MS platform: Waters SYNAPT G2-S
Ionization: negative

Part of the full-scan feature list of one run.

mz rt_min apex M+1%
687.275 8.55 1.1e4 35
297.153 8.57 1.4e4 19
471.310 8.59 5.6e3 39
267.114 8.60 3.0e4 14
321.210 8.65 7.0e3 22
391.285 8.65 5.6e3 34
697.319 8.67 1.1e4 -
629.332 8.68 5.8e4 33
374.244 8.68 1.4e4 -
453.300 8.68 9.3e3 -
469.257 8.70 1.6e4 21
389.269 8.70 1.5e4 22
277.185 8.72 6.1e5 12
577.357 8.72 9.7e3 35
345.171 8.74 2.0e4 16
309.174 8.75 1.7e4 15
621.303 8.75 1.6e4 33
555.272 8.77 6.8e5 26
623.260 8.77 2.3e4 27
327.233 8.77 8.0e3 20
855.443 8.77 7.5e3 44
507.272 8.79 1.3e5 21
531.272 8.79 2.1e4 25
386.236 8.83 9.7e4 19
434.236 8.83 8.4e3 34
279.163 8.83 7.8e3 11
277.109 8.83 5.3e3 -
410.236 8.87 3.8e4 23
385.222 8.87 9.7e3 -
571.288 8.89 4.3e5 22
507.272 8.89 1.3e5 21
432.221 8.89 1.6e4 -
353.200 8.89 1.4e4 20
639.275 8.89 9.2e3 32
275.168 8.89 8.1e3 15
311.168 8.90 5.4e4 16
597.303 8.90 1.3e4 29
645.324 8.92 5.7e4 26
557.287 8.92 1.3e4 28
631.347 8.92 5.8e3 45
520.267 8.94 4.3e4 24
501.321 8.94 1.2e4 -
524.278 8.95 2.5e4 30
568.266 8.95 2.4e4 26
313.238 8.95 1.7e4 -
397.226 8.95 1.6e4 -
544.267 8.95 1.5e4 27
804.574 9.00 1.8e4 46
778.558 9.00 9.6e3 43
483.272 9.02 1.7e5 19
533.290 9.02 7.8e3 32
551.260 9.02 6.3e3 23
441.252 9.02 5.6e3 -
597.303 9.05 2.3e4 27
359.222 9.05 8.8e3 -
362.237 9.07 4.4e4 18
520.267 9.07 1.1e4 27
313.238 9.07 5.1e3 -
421.226 9.10 4.2e5 17
489.213 9.10 8.9e3 -
557.288 9.10 8.9e3 -
359.187 9.10 6.2e3 -
735.414 9.10 6.0e3 30
865.440 9.10 5.3e3 50
291.200 9.14 3.5e5 13
629.332 9.14 1.1e4 -
395.310 9.15 4.6e5 21
483.272 9.15 3.2e5 19
293.179 9.15 4.0e4 12
391.285 9.15 3.0e4 25
441.315 9.15 2.7e4 -
463.297 9.15 2.5e4 24
709.497 9.15 7.5e3 -
509.287 9.18 6.2e4 22
295.083 9.18 5.4e3 -
498.262 9.20 3.6e4 25
753.381 9.20 1.1e4 -
279.196 9.22 4.6e4 17
347.184 9.22 1.1e4 -
325.184 9.23 4.2e4 17
388.252 9.23 1.9e4 21
586.312 9.23 1.8e4 -
585.303 9.23 1.1e4 -
570.283 9.23 8.3e3 -
546.282 9.23 6.3e3 26
709.498 9.27 7.9e3 -
395.310 9.29 8.3e5 21
391.285 9.29 4.7e4 23
463.297 9.29 2.7e4 27
394.303 9.29 1.7e4 -
553.313 9.29 5.4e3 35
293.086 9.32 1.8e5 15
498.262 9.32 7.9e3 -
497.287 9.37 8.1e3 20
496.267 9.38 4.1e4 22
337.205 9.38 9.1e3 17
826.557 9.38 7.0e3 -
807.392 9.38 5.5e3 -
697.356 9.40 1.7e4 35
631.384 9.40 1.6e4 36
751.366 9.40 5.1e3 36
293.086 9.43 1.3e5 15
522.283 9.43 1.9e4 28
433.235 9.47 5.2e3 31
656.319 9.49 1.7e4 36
450.262 9.49 1.5e4 23
307.195 9.49 6.9e3 17
281.212 9.49 5.6e3 -
608.320 9.50 9.4e3 35
497.288 9.50 8.3e3 23
381.231 9.50 6.4e3 25
723.371 9.50 5.2e3 39
632.320 9.52 2.2e4 32
538.315 9.52 1.0e4 -
524.278 9.58 3.4e5 24
305.216 9.58 2.2e5 15
624.203 9.58 3.3e4 36
522.283 9.58 1.7e4 31
339.200 9.58 1.6e4 20
592.265 9.58 1.0e4 32
327.233 9.58 1.0e4 -
317.212 9.58 5.6e3 20
667.307 9.58 5.4e3 35
699.244 9.60 8.7e3 35
599.320 9.62 8.8e5 25
500.278 9.62 3.9e5 23
476.278 9.62 1.4e5 20
600.203 9.62 6.1e4 36
612.329 9.62 2.3e4 31
576.203 9.62 2.1e4 34
303.233 9.62 2.0e4 22
568.265 9.62 9.3e3 27
552.309 9.62 8.4e3 -
279.233 9.63 1.6e4 20
1019.608 9.63 1.2e4 -
564.330 9.65 2.6e5 24
504.309 9.65 1.2e5 23
588.330 9.65 8.2e4 27
528.309 9.65 3.6e4 29
636.260 9.65 2.1e4 36
824.545 9.65 1.4e4 41
660.259 9.65 7.2e3 -
984.634 9.65 6.3e3 66
608.319 9.67 8.3e3 27
524.278 9.69 6.3e4 26
438.263 9.69 7.4e3 -
624.203 9.69 5.4e3 -
511.303 9.70 1.0e4 24
612.330 9.73 1.8e4 36
390.268 9.73 1.2e4 27
552.309 9.73 7.6e3 -
500.278 9.75 7.3e4 24
600.203 9.75 6.7e3 45
476.278 9.77 2.0e5 21
576.202 9.77 1.9e4 34
478.291 9.77 1.2e4 20
544.265 9.77 7.0e3 -
279.233 9.77 6.9e3 -
526.294 9.78 6.6e4 27
588.330 9.78 2.5e4 30
528.308 9.78 1.9e4 -
626.218 9.78 5.8e3 36
564.330 9.80 1.5e5 25
504.309 9.80 8.7e4 22
636.260 9.80 1.5e4 36
614.332 9.80 9.7e3 29
814.558 9.82 1.1e4 53
116.929 9.82 7.2e3 -
295.228 9.83 1.7e5 16
363.215 9.83 1.0e4 18
510.283 9.83 8.4e3 -
277.217 9.85 1.0e4 19
511.303 9.87 6.4e4 20
221.155 9.87 9.0e3 -
409.236 9.89 8.4e3 26
502.293 9.91 1.7e4 22
552.273 9.91 7.8e3 -
293.212 9.93 1.1e4 21
552.203 9.95 1.0e4 -
452.278 9.97 5.6e4 21
528.272 9.97 1.5e4 -
590.345 9.97 1.2e4 34
297.243 9.97 1.1e4 19
530.324 9.97 5.4e3 -
460.283 9.98 1.2e4 -
255.233 9.98 5.8e3 18
540.330 10.00 8.4e4 25
480.309 10.00 4.1e4 23
343.228 10.00 2.7e4 22
612.260 10.00 9.3e3 -
526.294 10.02 8.3e3 31
584.320 10.03 4.6e4 27
502.293 10.05 5.6e3 -
297.243 10.07 7.5e3 -
319.231 10.10 1.5e5 16
520.265 10.13 1.4e4 -
452.278 10.15 1.1e6 19
552.203 10.15 2.3e5 29
255.233 10.15 3.2e4 16
550.208 10.15 7.5e3 -
